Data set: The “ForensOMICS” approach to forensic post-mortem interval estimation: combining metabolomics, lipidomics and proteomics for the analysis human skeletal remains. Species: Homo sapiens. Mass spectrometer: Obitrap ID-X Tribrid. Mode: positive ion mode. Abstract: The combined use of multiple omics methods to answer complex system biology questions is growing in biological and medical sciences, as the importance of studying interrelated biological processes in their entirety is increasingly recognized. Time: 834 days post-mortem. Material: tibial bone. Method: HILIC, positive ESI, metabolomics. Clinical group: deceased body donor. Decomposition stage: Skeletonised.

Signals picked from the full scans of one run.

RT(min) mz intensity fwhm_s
6.54 638.9714 1.1e5 2
6.54 607.4276 1.1e5 3
6.54 284.2058 1.1e5 3
6.54 508.4559 1.0e5 2
6.54 923.6359 9.4e4 2
6.54 553.3534 9.0e4 3
6.54 784.4878 9.0e4 2
6.54 973.5994 8.7e4 2
6.54 713.0073 8.4e4 3
6.54 504.3365 8.1e4 2
6.54 902.6249 7.9e4 5
6.54 538.6783 7.9e4 3
6.54 134.0708 7.6e4 5
6.54 430.2642 6.9e4 3
6.54 965.7164 6.4e4 8
6.54 401.7633 6.4e4 7
6.54 548.3623 6.3e4 3
6.54 783.5601 6.2e4 5
6.54 386.2382 6.0e4 2
6.54 684.4283 6.0e4 15
6.54 398.2028 5.8e4 3
6.54 585.4433 5.6e4 6
6.54 655.7467 5.6e4 16
6.54 760.4607 5.6e4 8
6.54 451.7887 5.3e4 4
6.54 305.3024 5.1e4 9
6.54 716.4346 5.0e4 3
6.54 498.2662 4.6e4 3
6.54 494.6518 4.2e4 6
6.55 640.4024 1.4e5 10
6.55 908.0620 9.1e4 2
6.55 717.5203 8.5e4 4
6.55 679.4304 8.2e4 5
6.55 437.2348 7.3e4 5
6.55 583.7427 7.0e4 6
6.55 695.5080 5.7e4 3
6.55 602.9422 4.3e4 10
6.58 229.1539 2.7e5 8
6.58 152.0925 1.3e5 5
6.60 489.8056 2.9e5 6
6.60 570.7109 2.0e5 4
6.60 410.7871 1.1e5 6
6.60 427.8134 8.7e4 4
6.60 510.8252 6.9e4 4
6.60 493.8171 4.2e4 5
6.61 156.0762 1.7e5 6
6.61 215.1496 8.0e4 6
6.64 800.0564 1.4e5 4
6.64 386.2031 1.4e5 5
6.64 640.7367 1.4e5 4
6.64 341.1813 1.1e5 5
6.64 788.6068 9.5e4 4
6.64 844.0823 9.3e4 5
6.64 626.3958 9.0e4 4
6.64 771.0491 8.4e4 5
6.64 506.3915 7.6e4 4
6.64 228.1699 7.4e4 5
6.64 511.8274 7.2e4 4
6.64 929.5735 7.1e4 3
6.64 120.0803 6.7e4 4
6.64 699.4389 6.7e4 6
6.64 393.2092 6.4e4 6
6.64 684.7629 6.4e4 6
6.64 607.7619 5.9e4 2
6.64 165.1017 5.2e4 5
6.64 524.0023 5.2e4 6
6.64 815.0752 5.1e4 5
6.64 716.4368 4.9e4 5
6.65 666.4205 1.7e5 3
6.65 550.4176 1.6e5 3
6.65 128.0814 1.6e5 4
6.65 863.5337 1.6e5 4
6.65 553.0192 1.5e5 5
6.65 756.5321 1.5e5 4
6.65 814.5735 1.4e5 4
6.65 885.5472 1.4e5 4
6.65 491.8746 1.4e5 4
6.65 423.2744 1.4e5 4
6.65 798.4986 1.3e5 4
6.65 880.1102 1.2e5 4
6.65 902.1245 1.2e5 4
6.65 621.7682 1.2e5 3
6.65 371.2272 1.2e5 3
6.65 578.4123 1.1e5 4
6.65 682.9969 1.1e5 4
6.65 114.0545 1.0e5 7
6.65 636.7785 9.6e4 4
6.65 464.6328 9.4e4 4
6.65 134.1170 8.7e4 4
6.65 708.5096 8.4e4 4
6.65 468.3886 7.5e4 3
6.65 651.4820 7.4e4 4
6.65 102.1273 7.4e4 12
6.65 833.6369 7.4e4 4
6.65 408.3678 7.3e4 5
6.65 539.7169 7.3e4 3
6.65 178.1221 7.0e4 6
6.65 668.9808 6.9e4 6
6.65 624.9555 6.8e4 5
6.65 669.7535 6.7e4 16
6.65 923.6353 6.2e4 6
6.65 315.0140 6.1e4 5
6.65 200.0740 6.1e4 4
6.65 612.5022 6.1e4 5
6.65 784.0626 5.7e4 3
6.65 843.0251 5.6e4 3
6.65 612.0538 5.6e4 3
6.65 837.0884 5.4e4 4
6.65 877.6629 5.3e4 4
6.65 103.0862 5.3e4 18
6.65 437.2349 5.2e4 6
6.65 578.3681 5.2e4 17
6.65 646.9689 5.1e4 3
6.65 321.1912 4.9e4 4
6.65 380.3367 4.6e4 17
6.65 597.3793 4.5e4 3
6.65 129.1018 4.4e4 5
6.65 445.7892 4.3e4 5
6.65 663.4526 4.3e4 4
6.65 142.0970 4.2e4 7
6.66 651.1193 6.4e4 5
6.66 695.5086 6.1e4 5
6.66 131.1175 5.0e4 4
6.66 723.4585 4.9e4 6
6.67 261.1549 1.9e5 6
6.67 646.4663 1.8e5 4
6.67 712.5061 1.7e5 4
6.67 879.6092 1.7e5 4
6.67 626.0616 1.7e5 4
6.67 886.0488 1.6e5 4
6.67 189.1227 1.5e5 4
6.67 511.3259 1.5e5 4
6.67 607.0931 1.5e5 4
6.67 464.2984 1.4e5 4
6.67 198.0867 1.3e5 5
6.67 740.4615 1.3e5 7
6.67 192.1377 1.3e5 14
6.67 171.0759 1.2e5 7
6.67 700.5549 9.6e4 4
6.67 655.4127 8.9e4 7
6.67 349.1826 8.3e4 4
6.67 142.0494 8.2e4 6
6.67 804.4867 7.7e4 4
6.67 160.1327 7.7e4 7
6.67 524.7070 7.6e4 8
6.67 673.4949 7.4e4 4
6.67 887.6072 7.0e4 4
6.67 666.4657 6.7e4 3
6.67 572.9320 6.6e4 2
6.67 629.4690 6.0e4 5
6.67 171.1234 5.9e4 5
6.67 272.2071 5.7e4 3
6.67 328.1964 5.5e4 7
6.67 254.0530 5.5e4 7
6.67 718.0239 5.0e4 3
6.67 811.5102 4.5e4 7
6.67 965.7144 4.4e4 7
6.67 709.5127 4.3e4 12
6.67 844.5844 4.3e4 6
6.71 519.0406 4.9e4 9
6.72 139.0973 2.2e5 4
6.72 168.1126 1.0e5 6
6.72 428.2132 8.7e4 5
6.72 258.1552 5.9e4 10
6.72 673.9967 4.3e4 7
6.73 127.0973 2.5e5 4
6.73 118.0970 1.8e5 5
6.73 120.1014 1.8e5 9
6.73 822.0696 1.5e5 3
6.73 464.2985 1.3e5 2
6.73 549.0599 1.2e5 2
6.73 640.7365 1.2e5 4
6.73 636.4441 1.2e5 3
6.73 554.0573 1.1e5 3
6.73 682.9965 1.1e5 3
6.73 756.5321 1.1e5 2
6.73 240.1797 9.2e4 2
6.73 607.4560 8.5e4 3
6.73 536.4016 8.4e4 11
6.73 993.7459 8.3e4 2
6.73 139.1224 8.2e4 2
6.73 302.1813 7.9e4 4
6.73 511.2499 7.2e4 5
6.73 274.2731 6.5e4 3
6.73 585.4428 5.9e4 4
6.73 457.2398 5.8e4 6
6.73 946.1501 5.2e4 3
6.73 284.1703 4.9e4 19
6.73 159.1486 4.5e4 3
6.73 859.1006 4.2e4 5
6.73 583.7425 4.2e4 3
6.76 245.1599 9.5e4 5
6.78 173.4593 2.5e5 3
6.78 428.7974 1.6e5 2
6.78 144.1013 1.5e5 4
6.78 143.9584 1.3e5 2
6.78 571.2470 9.2e4 5
6.78 513.8215 4.6e4 4
6.79 120.1014 1.2e5 4
6.79 201.1590 9.2e4 4
6.79 179.1172 9.0e4 7
6.79 398.2027 8.9e4 6
6.80 734.3098 5.7e4 5
6.80 102.0909 4.4e4 7
6.81 151.0861 2.9e5 6
6.81 776.4846 6.4e4 5
6.82 347.2069 2.5e5 5
6.82 173.4620 7.4e4 4
6.82 172.1187 6.5e4 5
6.82 621.7685 6.1e4 9
6.82 513.2689 4.6e4 4
6.83 306.8909 1.2e5 5
6.83 140.9952 9.5e4 2
6.83 430.7929 8.0e4 8
6.83 454.7857 6.2e4 5
6.83 236.9379 4.3e4 12
6.84 515.2097 6.4e4 5
6.86 143.1174 6.8e4 5
6.86 275.1592 6.7e4 3
6.86 117.1382 6.6e4 13
6.86 636.7784 4.3e4 19
6.86 607.7621 4.2e4 10
6.86 524.7071 4.2e4 9
6.87 126.0909 7.6e4 5
6.89 214.1544 2.9e5 5
6.89 412.2185 6.4e4 6
6.89 258.1918 4.6e4 5
6.90 127.0723 1.0e5 5
6.90 519.7761 7.1e4 4
6.90 200.1024 6.4e4 4
6.90 313.1499 6.1e4 6
6.90 522.7731 4.9e4 11
6.90 197.1278 4.7e4 6
6.90 132.1015 4.5e4 14
6.90 214.1293 4.3e4 4
6.92 213.1340 5.5e4 6
6.92 224.1387 4.7e4 6
6.93 157.1080 1.7e5 5
6.93 313.2227 4.5e4 4
6.94 226.1181 4.6e4 7
6.94 534.3862 4.3e4 16
6.96 570.7110 2.8e5 9
6.96 469.7992 2.4e5 12
6.96 587.7371 1.2e5 3
6.96 173.4608 8.3e4 3
6.96 301.8876 7.3e4 5
6.96 687.6384 7.2e4 4
6.96 510.8254 7.1e4 4
6.96 568.7154 6.5e4 4
6.96 308.8866 4.6e4 6
6.97 288.1658 1.7e5 5
6.97 487.8098 7.1e4 13
6.97 399.1983 6.0e4 5
6.98 483.2553 6.4e4 6
6.98 327.1655 4.4e4 7
6.98 257.1237 4.3e4 5
6.99 112.0501 3.0e5 5
7.03 132.1127 2.1e5 5
7.03 214.1292 6.4e4 5
7.03 176.1276 4.9e4 5
7.04 197.1391 3.0e5 6
7.04 146.1171 1.5e5 6
7.04 673.4946 5.3e4 8
7.06 521.7711 2.9e5 4
7.06 451.7885 1.0e5 3
7.06 330.1649 1.0e5 7
7.06 568.7343 6.1e4 3
7.06 473.7978 5.9e4 5
7.06 379.2486 5.4e4 4
7.06 311.1704 5.2e4 6
7.06 525.2654 4.8e4 9
7.08 144.0762 6.3e4 5
7.09 924.1376 5.6e4 6
7.12 171.1234 1.1e5 5
7.12 784.4881 4.2e4 14
7.12 607.4559 4.2e4 4
7.13 733.5163 3.0e5 5
7.13 127.0861 2.2e5 4
7.13 770.5480 2.1e5 5
7.13 599.3782 1.9e5 3
7.13 372.2589 1.9e5 5
7.13 226.1542 1.7e5 4
7.13 416.2846 1.5e5 3
7.13 138.0544 1.5e5 4
7.13 753.9711 1.5e5 2
7.13 328.2320 1.5e5 5
7.13 460.3108 1.5e5 3
7.13 814.5734 1.4e5 4
7.13 592.4178 1.3e5 3
7.13 775.9842 1.3e5 5
7.13 624.4543 1.3e5 3
7.13 329.2284 1.3e5 3
7.13 721.5045 1.2e5 3
7.13 427.8136 1.2e5 15
7.13 284.2059 1.2e5 5
7.13 836.5866 1.2e5 3
7.13 690.4932 1.2e5 5
7.13 684.5600 1.1e5 3
7.13 640.5339 1.1e5 3
7.13 467.3001 1.0e5 3
7.13 609.3859 9.5e4 4
7.13 744.5809 9.4e4 3
7.13 217.1539 8.9e4 5
7.13 761.5463 8.8e4 4
7.13 607.4279 8.7e4 3
7.13 212.1385 8.4e4 3
7.13 596.7107 8.3e4 12
7.13 843.5800 8.0e4 3
7.13 349.1825 7.8e4 4
7.13 841.5213 7.8e4 4
7.13 393.2089 7.7e4 3
7.13 695.5075 7.7e4 3
7.13 583.0741 7.5e4 3
7.13 553.7236 7.4e4 6
7.13 504.3367 7.4e4 5
7.13 555.8533 7.3e4 3
7.13 607.9580 7.0e4 6
7.13 902.6257 6.6e4 9
7.13 858.5998 6.5e4 4
7.13 469.3598 6.5e4 4
7.13 480.4248 6.4e4 6
7.13 773.6150 6.1e4 5
7.13 369.1765 6.0e4 9
7.13 817.6411 5.9e4 4
7.13 430.2638 5.6e4 5
7.13 422.3833 5.5e4 5
7.13 305.1560 5.5e4 4
7.13 616.9581 5.5e4 6
7.13 673.9966 5.2e4 9
7.13 629.4690 5.1e4 16
7.13 651.4827 5.1e4 6
7.13 540.4455 5.1e4 5
7.13 923.6351 4.2e4 9
7.13 815.0742 4.2e4 5
7.14 638.6978 1.0e5 7
7.14 343.2080 8.7e4 3
7.14 568.7155 5.8e4 22
7.14 687.6381 5.6e4 12
7.14 280.8668 5.2e4 6
7.14 659.3122 5.2e4 3
7.14 414.3209 4.6e4 15
7.15 134.1170 1.4e5 5
7.15 173.4613 1.2e5 5
7.15 156.1126 5.0e4 8
7.16 408.7875 6.3e4 5
7.17 141.9581 1.4e5 2
7.20 426.2821 6.0e4 4
7.20 160.1076 4.8e4 5
7.21 425.2140 1.1e5 5
7.21 283.1393 6.0e4 6
7.22 196.1439 1.1e5 5
7.22 183.1122 6.9e4 5
7.25 118.0858 1.9e5 5
7.26 713.3122 5.6e4 5
7.26 453.2088 5.5e4 6
7.26 708.4417 5.1e4 3
7.26 790.5543 5.0e4 3
7.26 746.5295 4.7e4 5
7.26 474.3013 4.3e4 5
7.27 181.0251 2.5e5 5
7.27 183.0233 1.1e5 5
7.27 658.4770 5.2e4 5
7.27 177.0185 5.0e4 2
7.27 688.4863 4.6e4 5
7.27 686.4275 4.5e4 5
7.28 175.0231 1.1e5 3
7.28 221.0285 8.9e4 4
7.28 702.5035 6.0e4 5
7.29 346.1826 1.2e5 4
7.29 680.4876 6.5e4 5
7.29 614.4505 5.1e4 5
7.29 724.5155 4.7e4 5
7.29 664.4162 4.6e4 6
7.29 571.8800 4.4e4 3
7.30 309.1159 6.6e4 9
7.31 141.9581 2.5e5 2
7.31 173.4616 2.1e5 4
7.31 270.1076 1.5e5 6
7.31 182.9845 1.1e5 3
7.31 287.1342 6.7e4 5
7.31 396.2597 5.2e4 5
7.31 297.2415 4.3e4 10
7.31 409.1826 4.3e4 7
7.32 496.2502 4.4e4 7
7.33 287.2068 4.8e4 4
7.34 141.0764 2.4e5 2
7.34 567.3591 1.2e5 3
7.34 401.2611 8.8e4 3
7.34 843.5801 7.8e4 5
7.34 588.7209 7.7e4 5
7.34 924.1366 7.6e4 4
7.34 528.4047 7.1e4 9
7.34 304.8840 6.3e4 4
7.34 279.2308 6.2e4 3
7.34 223.1170 6.1e4 2
7.34 137.0705 5.9e4 6
7.34 281.9030 5.2e4 2
7.35 117.0783 5.7e4 4
7.36 681.0510 5.8e4 4
7.36 670.9774 5.0e4 6
